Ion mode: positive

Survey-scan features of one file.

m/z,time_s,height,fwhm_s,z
360.709,453,4.1e3,2,-
529.251,454,7.2e3,2,1
582.374,454,5.1e3,4,1
633.522,454,4.7e3,4,-
628.533,454,3.5e3,22,-
490.217,454,3.5e3,3,-
592.469,454,1.0e4,26,1
411.179,454,8.0e3,5,-
713.444,454,6.3e3,25,-
218.151,454,4.3e3,3,-
207.138,455,7.6e3,4,-
712.450,455,7.3e3,3,-
717.892,455,4.8e3,2,-
128.062,455,4.3e3,3,-
115.054,455,4.3e3,3,-
135.116,455,3.6e3,4,-
177.164,455,3.4e3,3,-
327.215,455,1.8e4,4,1
359.165,455,1.5e4,4,-
235.169,455,1.5e4,3,1
669.415,455,1.4e4,5,1
365.161,455,6.5e3,4,-
756.539,455,6.2e3,6,-
603.533,455,5.2e3,61,1
566.454,455,5.0e3,21,-
739.395,455,4.9e3,3,-
834.588,455,4.8e3,4,-
203.179,455,4.2e3,3,-
588.447,455,4.1e3,5,1
223.170,455,4.1e3,3,-
614.456,455,4.0e3,4,-
131.085,455,3.4e3,3,-
417.200,455,3.4e3,4,-
687.389,455,7.6e3,3,1
769.588,455,4.4e3,3,-
245.227,455,4.0e3,3,-
358.157,455,3.5e3,4,-
706.541,455,3.5e3,3,-
675.429,455,3.4e3,3,1
740.481,456,2.3e4,4,-
118.066,456,2.2e4,113,-
833.589,456,5.6e3,4,-
480.342,456,1.1e4,3,1
313.274,457,2.1e4,3,1
716.394,457,6.7e3,2,-
734.563,457,3.7e3,12,-
425.287,457,1.8e4,4,1
448.366,457,3.5e3,3,-
142.986,457,5.0e3,3,-
229.142,458,8.0e3,15,-
142.983,458,4.5e3,2,-
546.486,458,8.9e3,7,-
560.406,458,3.4e3,4,-
751.402,459,4.4e3,2,-
163.096,459,3.8e3,4,-
189.113,459,3.7e3,4,-
387.182,459,1.6e4,4,1
369.212,459,1.0e4,3,1
547.481,459,5.0e3,9,-
174.128,459,4.1e3,3,-
280.095,459,4.5e3,5,-
218.151,459,4.3e3,3,-
375.227,460,1.5e4,3,1
383.279,460,5.4e3,18,-
343.788,460,9.2e3,49,-
218.148,460,3.9e3,3,-
754.537,461,2.3e4,5,-
443.252,461,2.2e4,53,-
465.235,461,1.2e4,21,1
794.591,461,7.9e3,3,1
830.559,461,6.3e3,4,1
848.536,461,6.2e3,3,1
360.227,461,4.0e3,3,-
161.132,461,3.6e3,3,-
343.287,461,1.9e4,27,-
281.247,461,1.7e4,3,-
319.194,461,1.7e4,3,1
325.212,461,1.6e4,3,1
850.551,461,1.0e4,3,1
766.566,461,8.9e3,6,1
246.228,461,8.3e3,2,-
769.581,461,6.6e3,5,-
752.536,461,6.2e3,4,-
614.456,461,5.6e3,3,1
344.240,461,5.0e3,3,1
393.201,461,4.9e3,3,-
639.390,461,4.7e3,3,-
341.158,461,4.5e3,3,-
816.584,461,4.4e3,4,1
175.147,461,4.4e3,3,-
362.241,461,4.0e3,3,-
782.850,461,3.9e3,3,-
778.531,461,3.9e3,3,-
876.560,461,3.7e3,2,1
725.826,461,3.6e3,3,-
625.391,461,1.5e4,26,1
335.164,461,1.3e4,4,1
752.526,461,6.0e3,5,-
728.525,461,4.8e3,3,-
218.151,461,4.1e3,7,-
142.985,461,3.9e3,3,-
450.292,462,7.9e3,26,1
834.599,462,6.3e3,5,1
626.390,462,4.9e3,5,-
798.519,462,4.8e3,4,-
578.422,462,3.9e3,3,-
457.347,462,3.6e3,5,-
339.289,463,1.7e4,3,1
357.299,463,1.2e4,3,1
265.253,463,8.4e3,3,1
515.357,463,3.6e3,17,-
578.413,463,3.8e3,34,-
401.278,463,3.5e3,2,-
229.142,463,7.7e3,2,-
429.296,463,7.7e3,3,-
407.316,463,7.2e3,3,1
415.234,463,4.7e3,3,1
429.302,464,7.8e3,3,1
353.263,464,5.5e3,3,-
812.608,464,5.2e3,6,-
284.910,464,3.9e3,19,-
399.259,464,3.8e3,14,-
547.479,464,3.7e3,8,-
414.271,464,3.7e3,13,-
733.555,465,7.4e3,50,-
604.440,465,3.5e3,5,-
371.269,465,4.5e3,3,-
621.438,466,1.4e4,50,-
665.464,466,9.7e3,115,-
217.104,466,8.8e3,3,-
605.554,466,5.7e3,2,-
371.367,466,4.1e3,10,-
706.574,466,3.5e3,6,-
583.324,466,3.4e3,7,1
510.355,467,2.0e4,4,1
210.127,467,1.0e4,3,1
752.535,467,6.1e3,3,-
604.431,467,3.5e3,6,-
104.107,468,7.9e3,15,-
868.551,468,3.8e3,2,-
281.212,468,3.7e3,3,-
552.401,468,2.1e4,4,1
709.491,468,5.2e3,27,1
438.503,468,5.1e3,3,1
574.385,468,1.0e4,4,1
613.478,468,6.5e3,29,-
331.262,468,8.1e3,3,-
471.332,468,4.6e3,82,-
305.159,468,3.6e3,8,-
623.315,469,7.8e3,19,-
247.241,469,7.2e3,2,-
437.194,469,6.5e3,30,-
484.469,469,5.9e3,3,-
375.225,469,5.2e3,3,-
284.913,469,3.5e3,3,-
265.253,469,2.2e4,3,-
441.251,469,6.4e3,3,-
414.270,469,4.1e3,14,-
540.451,469,3.5e3,5,-
489.361,469,1.0e4,64,-
236.070,469,5.5e3,16,-
559.376,469,3.5e3,5,-
536.370,470,1.3e4,4,-
744.581,470,6.6e3,15,-
605.547,470,5.5e3,4,-
558.351,470,5.2e3,4,-
834.600,470,5.1e3,6,-
578.416,470,9.3e3,6,1
744.593,470,6.9e3,9,-
769.578,470,4.3e3,6,-
289.250,470,4.0e3,3,-
363.183,471,1.4e4,3,1
494.316,471,9.3e3,41,1
351.226,471,7.1e3,3,-
400.303,471,5.1e3,70,-
338.338,471,6.2e3,4,-
218.151,471,3.7e3,8,-
280.098,471,5.1e3,24,-
445.334,471,5.1e3,78,-
600.399,471,3.4e3,4,-
752.534,472,6.0e3,3,-
91.009,472,3.7e3,31,-
573.436,472,3.6e3,3,-
371.101,472,9.2e3,3,-
355.068,472,6.4e3,3,1
559.130,472,2.3e4,3,1
865.527,472,6.3e3,5,-
337.104,472,5.5e3,30,1
605.552,472,5.3e3,8,-
99.513,473,1.5e4,26,-
91.506,473,1.7e4,77,-
587.463,473,5.0e3,25,-
98.962,473,2.0e4,26,-
728.558,473,4.5e3,3,-
362.238,473,4.5e3,34,-
824.538,473,3.6e3,15,-
478.334,473,3.5e3,5,-
143.959,473,1.1e4,31,-
111.022,473,5.0e3,2,-
534.386,473,3.6e3,7,-
603.528,473,3.4e3,3,-
516.387,474,6.5e3,13,-
834.588,474,4.7e3,5,-
452.515,474,3.9e3,3,-
105.954,474,9.9e3,161,-
165.990,475,1.2e4,106,-
428.334,475,1.1e4,21,-
100.957,475,8.4e3,33,-
145.954,475,4.6e3,32,-
706.577,475,4.4e3,10,-
361.235,475,1.9e4,45,-
142.989,475,6.6e3,29,-
868.540,475,5.3e3,22,-
825.479,475,5.3e3,25,-
565.364,476,2.0e4,3,1
406.265,476,7.7e3,49,-
230.141,476,4.1e3,31,-
217.104,476,1.1e4,12,-
100.511,476,6.5e3,27,-
111.091,476,5.4e3,10,-
328.321,476,4.2e3,3,-
709.490,477,4.5e3,3,-
460.270,477,4.4e3,31,-
220.026,477,4.2e3,9,-
472.361,477,9.6e3,21,-
668.550,477,3.7e3,3,-
866.520,477,3.6e3,2,-
184.986,477,1.8e4,33,-
667.557,477,7.7e3,3,1
186.980,477,6.5e3,33,-
848.539,477,4.7e3,11,-
604.435,477,4.7e3,7,-
280.098,478,5.1e3,3,-
626.391,478,5.0e3,3,-
604.440,478,4.8e3,9,-
384.307,478,4.8e3,21,1
538.333,478,1.7e4,6,1
217.107,478,9.7e3,4,-
261.130,479,9.2e3,25,-
744.578,479,6.0e3,3,-
709.496,479,4.8e3,7,-
408.341,479,3.5e3,2,-
866.534,479,3.8e3,2,-
734.564,480,5.1e3,54,-
387.203,480,3.8e3,3,-
393.211,480,1.2e4,1,-
280.095,480,1.0e4,3,-
241.887,480,5.8e3,1,-
132.054,480,4.1e3,1,-
377.244,481,1.5e4,2,1
542.357,481,1.5e4,4,1
389.197,481,1.2e4,3,1
111.021,481,5.6e3,8,-
466.534,481,5.3e3,4,-
518.356,481,4.8e3,6,1
89.507,481,3.7e3,44,-
718.577,481,3.7e3,45,-
732.551,481,2.3e4,55,-
746.599,481,1.1e4,55,1
541.533,481,1.0e4,3,-
496.372,481,7.7e3,7,1
731.603,481,7.3e3,52,-
848.535,481,5.0e3,3,-
772.615,481,4.9e3,47,-
406.539,481,4.7e3,4,-
703.844,481,4.3e3,31,-
770.613,481,3.7e3,22,-
705.583,481,2.3e4,48,-
422.301,481,8.8e3,6,1
865.520,481,6.8e3,16,1
789.626,481,5.8e3,51,-
605.544,481,3.9e3,2,-
321.314,481,3.8e3,7,-
248.059,481,3.5e3,4,-
622.445,481,3.5e3,7,-
360.327,482,3.8e3,3,-
184.073,482,1.9e4,49,-
329.269,482,6.3e3,14,-
165.113,482,4.3e3,6,-
560.411,483,8.0e3,15,1
162.103,483,4.6e3,36,-
824.555,483,4.1e3,3,-
247.167,483,4.7e3,3,-
762.588,483,1.2e4,52,-
218.151,483,4.8e3,3,-
220.026,483,4.7e3,5,-
744.582,484,7.5e3,6,-
706.584,484,5.6e3,11,-
730.529,484,3.9e3,30,-
199.188,484,9.7e3,113,-
582.369,484,7.9e3,49,-
639.493,485,1.1e4,18,-
812.603,485,6.3e3,24,-
395.219,485,2.3e4,3,1
625.390,485,1.9e4,36,1
867.539,485,1.2e4,31,-
437.187,485,4.9e3,2,-
893.553,485,4.8e3,34,-
825.477,485,4.3e3,8,-
866.527,485,4.0e3,4,-
236.070,485,7.0e3,3,1
393.219,485,4.9e3,4,-
218.148,485,4.3e3,3,-
866.519,485,4.2e3,10,-
638.452,485,4.0e3,14,-
740.552,486,4.0e3,2,-
744.596,486,6.9e3,5,-
640.502,486,4.7e3,4,-
343.785,486,4.3e3,2,-
280.098,486,4.2e3,3,-
865.518,487,6.6e3,12,-
713.446,487,5.2e3,14,1
220.026,487,4.9e3,3,-
709.488,487,3.8e3,3,1
546.393,487,5.7e3,4,-
343.792,487,4.2e3,2,-
681.575,488,1.5e4,3,1
794.589,488,9.0e3,35,1
766.568,488,1.3e4,9,-
741.534,488,9.5e3,32,1
798.538,488,8.6e3,34,-
301.074,488,8.4e3,53,-
796.519,488,7.3e3,29,-
378.209,488,5.1e3,4,-
802.519,488,4.8e3,18,1
158.154,488,4.6e3,95,-
764.549,488,4.2e3,15,-
795.581,488,4.2e3,3,-
640.495,488,4.2e3,6,-
756.547,488,1.9e4,26,-
828.546,488,1.6e4,10,1
265.253,488,1.6e4,3,-
850.552,488,1.5e4,8,1
380.209,488,1.3e4,3,1
339.183,488,9.7e3,3,-
830.561,488,9.6e3,11,1
834.597,488,8.6e3,21,1
848.538,488,8.4e3,9,1
666.478,488,8.3e3,40,1
782.851,488,8.1e3,6,-
752.527,488,7.5e3,12,-
136.021,488,7.5e3,164,-
725.828,488,6.7e3,7,-
816.587,488,6.5e3,8,1
740.553,488,5.2e3,2,-
876.570,488,5.1e3,9,1
822.531,488,4.8e3,22,-
793.549,488,4.8e3,5,-
792.575,488,4.7e3,9,-
868.550,488,4.5e3,4,-
218.151,488,4.4e3,23,-
767.554,488,4.3e3,7,-
824.539,488,4.3e3,25,-
341.179,488,3.9e3,3,-
230.138,488,3.9e3,2,-
836.610,488,3.7e3,27,1
327.224,488,3.6e3,2,-
768.577,489,2.2e4,17,1
778.535,489,1.3e4,11,1
651.565,489,9.5e3,3,1
753.581,489,7.1e3,24,-
790.563,489,5.9e3,18,1
792.587,489,4.0e3,3,-
220.023,489,5.3e3,6,-
236.070,489,7.3e3,7,-
677.557,490,5.3e3,4,-
599.504,490,4.6e3,12,1
292.114,490,3.5e3,9,-
868.537,490,3.9e3,11,-
550.423,490,6.2e3,21,-
706.587,490,4.9e3,7,-
445.340,490,4.8e3,4,-
512.505,491,8.5e3,4,1
719.629,491,5.7e3,4,1
230.141,491,4.2e3,7,-
194.154,491,2.0e4,129,-
702.559,491,1.1e4,17,-
812.609,491,4.9e3,6,-
343.787,491,4.3e3,4,-
757.546,492,5.6e3,28,-
327.198,492,3.5e3,28,-
383.203,492,1.2e4,31,-
280.098,492,5.1e3,4,-
515.356,492,3.9e3,44,-
494.565,493,1.2e4,3,1
399.251,493,3.9e3,16,-
451.316,493,1.9e4,3,1
460.271,493,3.4e3,24,-
421.231,494,3.6e3,5,-
220.023,495,5.6e3,6,-
706.580,495,4.7e3,3,-
343.793,495,3.6e3,4,-
640.589,495,3.7e3,3,1
354.285,495,8.4e3,70,-
568.564,495,4.5e3,5,1
766.551,496,4.8e3,2,-
384.307,496,4.4e3,25,1
610.576,496,5.7e3,4,-
560.413,496,4.4e3,11,-
706.593,497,4.0e3,2,-
